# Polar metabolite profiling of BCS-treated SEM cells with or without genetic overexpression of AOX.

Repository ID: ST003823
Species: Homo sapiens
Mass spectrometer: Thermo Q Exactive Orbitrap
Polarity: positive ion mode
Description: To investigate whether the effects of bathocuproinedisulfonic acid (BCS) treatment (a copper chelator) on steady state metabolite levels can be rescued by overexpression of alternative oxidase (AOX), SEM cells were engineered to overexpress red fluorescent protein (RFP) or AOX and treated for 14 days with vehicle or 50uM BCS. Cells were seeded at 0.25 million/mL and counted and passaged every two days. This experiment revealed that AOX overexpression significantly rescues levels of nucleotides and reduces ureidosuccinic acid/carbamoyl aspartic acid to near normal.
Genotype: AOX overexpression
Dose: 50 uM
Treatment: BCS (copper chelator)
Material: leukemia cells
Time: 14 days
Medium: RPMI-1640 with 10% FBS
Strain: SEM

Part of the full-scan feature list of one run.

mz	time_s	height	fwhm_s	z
180.102	351	4.1e4	27	-
130.061	353	1.8e5	33	-
206.066	353	1.3e5	42	-
150.127	353	1.3e5	41	-
375.006	353	1.2e5	61	-
227.183	353	9.8e4	54	-
189.050	353	9.1e4	16	-
313.175	353	7.2e4	38	-
208.169	353	7.0e4	40	-
228.122	353	6.6e4	84	-
445.381	353	4.9e4	74	-
251.200	353	4.8e4	24	-
230.139	353	4.6e4	84	-
343.294	353	4.4e4	21	-
189.993	353	4.3e4	39	-
234.148	353	3.3e4	12	-
263.075	354	4.1e5	25	-
630.044	354	3.0e5	37	-
106.086	354	1.3e5	18	-
372.990	354	1.1e5	25	-
193.133	354	7.6e4	50	-
200.037	354	5.2e4	30	-
242.086	354	3.5e4	18	-
130.086	356	2.3e5	21	-
229.042	356	5.5e4	13	-
230.174	356	5.1e4	68	-
187.096	356	3.6e4	15	-
144.138	357	1.4e5	81	-
182.190	357	8.2e4	44	-
338.155	357	6.8e4	19	-
172.169	357	6.1e4	53	-
107.070	357	6.1e4	160	-
368.262	357	5.7e4	82	-
632.041	357	5.6e4	15	-
261.242	357	5.3e4	24	-
270.115	357	5.2e4	25	-
314.146	357	5.1e4	41	-
150.112	357	4.9e4	27	-
360.015	357	4.6e4	13	-
332.147	357	4.3e4	40	-
212.149	357	4.2e4	15	-
506.255	357	4.1e4	19	-
462.145	357	4.1e4	13	-
272.137	357	4.1e4	22	-
216.159	357	4.0e4	27	-
127.072	359	4.8e5	15	-
296.130	359	2.7e5	170	1
162.076	359	2.3e5	22	-
118.092	359	1.1e5	15	-
310.109	359	7.6e4	58	-
118.078	359	7.6e4	7	-
132.108	359	7.5e4	18	-
346.148	359	7.2e4	31	-
193.158	359	7.1e4	73	-
281.139	359	6.3e4	18	-
163.148	359	4.6e4	12	-
179.063	359	3.8e4	69	-
247.166	360	3.7e5	88	-
83.060	360	2.1e5	132	-
119.083	360	1.5e5	16	-
224.076	360	1.3e5	30	-
209.153	360	9.8e4	70	-
74.086	360	9.0e4	16	-
247.042	360	7.3e4	34	-
200.128	360	7.1e4	199	-
261.155	360	7.0e4	36	-
198.185	360	6.7e4	70	-
134.108	360	6.5e4	18	-
782.952	360	6.3e4	46	-
279.179	360	6.3e4	71	-
195.138	360	5.8e4	76	-
535.090	360	5.8e4	10	-
83.085	360	5.7e4	81	-
189.039	360	5.6e4	24	-
198.112	360	5.6e4	78	-
180.145	360	5.3e4	9	-
283.189	360	5.3e4	19	-
124.021	360	5.2e4	15	-
258.169	360	5.0e4	16	-
294.226	360	5.0e4	103	-
183.138	360	4.9e4	37	-
133.101	360	4.8e4	18	-
168.138	360	4.7e4	31	-
214.099	360	4.4e4	15	-
199.133	360	4.3e4	12	-
137.112	360	4.2e4	19	-
229.198	362	1.3e5	66	-
194.084	362	1.2e5	52	-
141.123	362	1.0e5	16	-
139.112	362	8.8e4	22	-
231.097	362	8.6e4	34	-
203.081	362	7.1e4	46	-
168.089	362	6.6e4	13	-
438.376	362	5.2e4	69	-
101.115	362	5.0e4	18	-
126.091	362	4.7e4	83	-
75.055	362	4.4e4	19	-
147.080	362	4.3e4	33	-
179.106	362	4.2e4	42	-
438.219	362	3.6e4	19	-
134.106	363	1.4e5	18	-
138.122	363	1.1e5	16	-
133.099	363	1.1e5	18	-
794.539	363	7.5e4	9	-
336.325	363	7.0e4	72	-
517.419	363	6.8e4	19	-
152.128	363	4.9e4	86	-
400.252	363	4.9e4	79	-
524.437	363	4.6e4	9	-
280.135	364	2.4e5	152	-
132.097	364	2.2e5	12	-
370.231	364	1.9e5	21	-
157.170	364	1.7e5	33	-
377.249	364	9.6e4	18	-
396.964	364	7.0e4	34	-
247.087	364	5.9e4	43	-
388.252	364	5.4e4	36	-
268.172	364	5.3e4	28	-
152.070	364	5.3e4	133	-
156.138	364	5.2e4	54	-
356.278	364	5.0e4	90	-
188.055	364	4.9e4	24	-
505.112	364	4.9e4	9	-
240.152	364	4.7e4	94	-
519.001	364	4.2e4	15	-
159.112	364	4.1e4	10	-
394.350	364	3.8e4	13	-
134.117	366	2.1e5	25	-
221.091	366	1.3e5	55	-
210.060	366	1.0e5	24	-
219.097	366	1.0e5	25	-
175.090	366	7.4e4	55	-
252.996	366	6.2e4	65	-
211.132	366	5.7e4	79	-
177.112	366	5.3e4	66	-
323.143	366	5.3e4	16	-
109.101	366	4.7e4	31	-
415.027	366	4.5e4	13	-
308.278	366	4.1e4	83	-
832.234	366	3.8e4	15	-
101.107	366	3.7e4	6	-
90.066	367	1.0e5	12	-
165.113	367	4.4e4	59	-
155.054	369	1.5e5	13	-
312.114	369	5.9e4	87	-
582.023	369	5.5e4	38	-
245.193	369	5.3e4	72	-
328.108	369	4.4e4	41	-
168.069	369	4.0e4	15	-
197.153	369	3.6e4	21	-
192.050	370	3.0e5	30	-
721.500	370	1.4e5	74	-
154.086	370	6.3e4	90	-
384.293	370	5.2e4	75	-
354.335	370	5.1e4	16	-
173.055	370	4.9e4	15	-
310.221	370	4.5e4	28	-
116.143	370	4.5e4	7	-
383.215	370	4.4e4	50	-
285.205	370	4.0e4	10	-
291.252	370	3.7e4	7	-
185.164	372	9.6e4	37	-
90.055	372	7.5e4	39	-
237.196	372	6.2e4	65	-
223.153	372	4.3e4	16	-
239.086	373	5.4e4	21	-
227.127	373	4.0e4	19	-
81.044	373	3.4e4	12	-
156.064	375	8.4e4	21	-
202.017	375	6.9e4	45	-
145.072	375	5.0e4	10	-
369.000	375	4.8e4	16	-
247.226	375	3.6e4	13	-
168.123	376	9.0e4	225	-
151.056	376	5.0e4	10	-
685.195	376	4.8e4	43	-
248.148	376	4.5e4	12	-
127.111	376	3.6e4	16	-
294.115	376	3.6e4	16	-
127.075	376	3.5e4	9	-
281.139	378	5.0e4	47	-
252.188	378	4.0e4	54	-
462.145	378	3.9e4	9	-
143.073	378	3.8e4	9	-
199.096	378	3.7e4	10	-
806.934	378	3.6e4	16	-
322.293	378	3.2e4	19	-
160.017	379	2.1e5	24	-
203.102	379	1.7e5	28	-
159.091	379	1.6e5	18	-
156.077	379	1.3e5	21	-
138.054	379	9.9e4	25	-
150.052	379	6.8e4	19	-
150.064	379	6.5e4	16	-
197.117	379	4.8e4	45	-
482.403	379	3.3e4	39	-
157.071	381	2.0e5	21	-
118.065	381	1.6e5	19	-
144.080	381	1.3e5	19	-
107.065	381	1.2e5	22	-
